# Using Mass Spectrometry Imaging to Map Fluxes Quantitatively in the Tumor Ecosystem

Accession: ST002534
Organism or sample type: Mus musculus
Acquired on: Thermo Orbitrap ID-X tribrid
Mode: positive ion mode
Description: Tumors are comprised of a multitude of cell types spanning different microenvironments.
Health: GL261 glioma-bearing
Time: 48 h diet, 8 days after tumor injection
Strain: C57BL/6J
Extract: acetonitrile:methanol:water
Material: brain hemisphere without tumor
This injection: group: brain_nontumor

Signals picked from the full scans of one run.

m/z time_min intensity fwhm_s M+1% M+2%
93.045 11.53 5.4e3 14 - -
123.080 11.53 5.3e3 26 - -
125.071 11.53 4.1e3 26 - -
96.044 11.53 3.6e3 22 - -
397.993 11.53 3.0e3 155 - -
427.378 11.53 2.9e3 20 - -
408.892 11.53 2.6e3 37 - -
751.793 11.53 2.5e3 14 - -
96.081 11.53 2.5e3 57 - -
120.081 11.53 2.0e3 24 - -
80.049 11.56 1.2e4 12 - -
195.123 11.56 5.0e3 147 - -
147.984 11.56 3.5e3 45 - -
134.081 11.56 2.4e3 16 - -
590.801 11.56 2.3e3 35 - -
133.063 11.56 2.2e3 31 - -
552.885 11.56 2.2e3 43 - -
139.123 11.59 8.7e3 24 - -
188.070 11.59 5.6e3 37 - -
170.117 11.59 5.0e3 8 - -
97.991 11.59 4.3e3 43 - -
91.054 11.59 3.9e3 18 - -
80.024 11.59 2.1e3 53 - -
190.107 11.63 1.0e4 82 - -
114.091 11.63 9.0e3 30 - -
83.060 11.63 7.0e3 18 - -
130.050 11.63 5.1e3 28 - -
111.055 11.63 4.5e3 28 - -
134.012 11.63 3.1e3 35 - -
101.071 11.63 2.7e3 73 - -
146.081 11.63 2.6e3 82 - -
156.102 11.63 2.0e3 22 - -
178.975 11.66 1.3e4 74 - -
160.075 11.66 7.0e3 16 - -
132.102 11.66 6.1e3 24 - -
145.985 11.66 5.3e3 8 - -
102.055 11.66 4.0e3 31 - -
99.055 11.66 3.9e3 10 - -
118.086 11.66 3.9e3 49 - -
105.055 11.66 3.6e3 28 - -
173.081 11.66 3.5e3 41 - -
158.958 11.69 1.4e4 8 - -
72.081 11.69 5.8e3 22 - -
105.954 11.69 4.0e3 53 - -
78.009 11.69 2.5e3 33 - -
608.802 11.69 2.3e3 47 - -
123.040 11.72 4.8e3 28 - -
107.060 11.72 2.8e3 45 - -
530.903 11.72 2.7e3 33 - -
75.100 11.76 3.7e3 61 - -
258.978 11.76 2.9e3 114 - -
199.957 11.76 2.3e3 20 - -
212.092 11.79 5.1e4 20 - -
132.077 11.79 5.2e3 18 - -
123.100 11.79 4.3e3 8 - -
125.071 11.79 4.3e3 26 - -
199.180 11.79 3.7e3 18 - -
159.061 11.79 3.4e3 35 - -
83.060 11.82 6.4e3 8 - -
86.060 11.82 6.1e3 20 - -
145.985 11.82 5.5e3 10 - -
116.002 11.82 4.6e3 47 - -
202.924 11.82 4.1e3 14 - -
81.045 11.86 3.7e4 22 - -
160.076 11.86 1.4e4 16 - -
177.975 11.86 1.2e4 14 - -
121.086 11.86 1.1e4 59 - -
87.044 11.86 1.1e4 33 - -
158.154 11.86 8.5e3 41 - -
131.118 11.86 8.3e3 16 - -
105.045 11.86 8.2e3 18 - -
103.956 11.86 8.1e3 14 - -
95.060 11.86 6.7e3 28 - -
273.955 11.86 6.5e3 225 - -
141.051 11.86 5.5e3 33 - -
116.143 11.86 5.2e3 16 - -
97.991 11.86 4.6e3 20 - -
93.045 11.86 4.6e3 22 - -
99.055 11.86 4.1e3 16 - -
130.050 11.86 3.9e3 18 - -
222.029 11.86 3.8e3 49 - -
151.097 11.86 3.8e3 41 - -
184.073 11.86 3.7e3 124 - -
97.076 11.86 3.6e3 37 - -
139.050 11.86 3.5e3 86 - -
198.123 11.86 3.0e3 47 - -
152.107 11.86 2.9e3 98 - -
189.087 11.86 2.7e3 26 - -
204.088 11.86 2.6e3 29 - -
123.100 11.89 5.9e3 18 - -
128.071 11.89 4.6e3 31 - -
195.088 11.89 3.0e3 73 - -
129.066 11.89 2.5e3 151 - -
93.040 11.92 5.0e3 12 - -
100.024 11.92 3.3e3 135 - -
170.118 11.95 5.4e3 35 - -
123.040 11.95 4.4e3 18 - -
400.244 11.95 2.2e3 41 - -
113.107 11.99 6.0e3 32 - -
111.092 11.99 4.7e3 22 - -
86.096 11.99 3.9e3 16 - -
84.044 11.99 3.2e3 18 - -
157.029 12.02 6.8e3 32 - -
86.060 12.02 6.5e3 10 - -
100.112 12.02 3.9e3 27 - -
427.378 12.02 2.1e3 12 - -
352.928 12.05 2.8e4 18 - -
202.967 12.05 2.1e3 39 - -
794.754 12.09 3.8e3 22 - -
160.076 12.12 1.7e4 22 12 -
112.051 12.12 9.0e3 12 - -
105.045 12.12 7.8e3 16 - -
83.060 12.12 7.2e3 16 - -
162.009 12.12 7.1e3 61 - -
72.081 12.12 5.9e3 37 - -
97.991 12.12 5.1e3 22 - -
99.055 12.12 4.8e3 39 - -
105.055 12.12 4.3e3 33 - -
476.840 12.12 4.3e3 35 - -
173.081 12.12 4.1e3 29 - -
132.077 12.12 3.9e3 14 - -
84.044 12.12 3.7e3 12 - -
101.071 12.12 3.0e3 57 - -
199.956 12.12 2.3e3 12 - -
612.782 12.12 2.0e3 37 - -
376.893 12.15 1.3e4 110 - -
190.107 12.15 1.0e4 14 - -
123.080 12.15 4.9e3 25 - -
95.060 12.15 4.9e3 24 - -
199.180 12.15 4.2e3 31 - -
202.924 12.15 3.6e3 18 - -
656.776 12.15 3.4e3 24 - -
74.060 12.15 3.2e3 22 - -
126.066 12.15 3.1e3 43 - -
75.100 12.15 2.9e3 23 - -
196.133 12.15 2.2e3 47 - -
296.917 12.15 2.1e3 24 - -
182.077 12.15 2.0e3 22 - -
145.134 12.18 1.4e4 51 - -
80.049 12.18 1.1e4 14 - -
100.076 12.18 6.9e3 31 - -
104.037 12.18 6.9e3 16 - -
145.986 12.18 6.8e3 22 - -
132.102 12.18 5.8e3 26 - -
123.040 12.18 4.5e3 37 - -
126.055 12.18 4.2e3 83 - -
125.071 12.18 4.1e3 22 - -
175.119 12.18 3.6e3 33 - -
90.055 12.18 3.1e3 16 - -
172.097 12.18 2.7e3 59 - -
236.149 12.18 2.6e3 63 - -
238.935 12.18 2.3e3 110 - -
139.123 12.22 8.2e3 14 - -
86.060 12.22 7.4e3 16 - -
478.847 12.22 2.1e3 24 - -
130.050 12.25 4.2e3 22 - -
112.051 12.28 1.2e4 22 - -
177.975 12.28 1.1e4 24 - -
270.148 12.28 8.5e3 88 - -
104.037 12.28 8.0e3 20 - -
131.118 12.28 7.7e3 20 - -
88.076 12.28 7.2e3 43 - -
116.002 12.28 5.8e3 10 - -
86.096 12.28 4.8e3 18 - -
93.045 12.28 4.2e3 27 - -
118.065 12.28 3.9e3 63 - -
129.102 12.28 2.6e3 72 - -
127.050 12.28 2.5e3 110 - -
75.055 12.28 2.4e3 51 - -
528.887 12.28 2.2e3 27 - -
456.909 12.28 2.1e3 55 - -
81.045 12.31 3.7e4 47 - -
114.091 12.31 7.5e3 14 - -
89.060 12.31 7.0e3 31 - -
141.051 12.31 6.5e3 49 - -
412.873 12.31 4.7e3 118 - -
123.080 12.31 4.4e3 8 - -
111.055 12.31 4.4e3 27 - -
84.044 12.31 4.4e3 23 - -
170.117 12.31 4.2e3 10 - -
113.071 12.31 3.6e3 37 - -
173.081 12.31 3.6e3 23 - -
164.067 12.31 3.4e3 29 - -
120.081 12.31 2.2e3 20 - -
130.086 12.35 3.6e3 37 - -
456.854 12.35 3.1e3 96 - -
138.055 12.35 2.6e3 51 - -
616.795 12.35 2.2e3 31 - -
92.036 12.38 3.7e4 10 13 -
74.096 12.38 3.3e4 33 - -
352.928 12.38 3.0e4 45 - -
146.978 12.38 1.6e4 6 - -
81.044 12.38 9.6e3 29 - -
236.934 12.38 9.0e3 59 - -
354.908 12.38 4.8e3 210 - -
220.932 12.38 4.7e3 110 - -
115.123 12.38 2.3e3 27 - -
139.123 12.45 8.4e3 14 - -
131.118 12.45 8.0e3 12 - -
160.076 12.45 6.6e3 16 - -
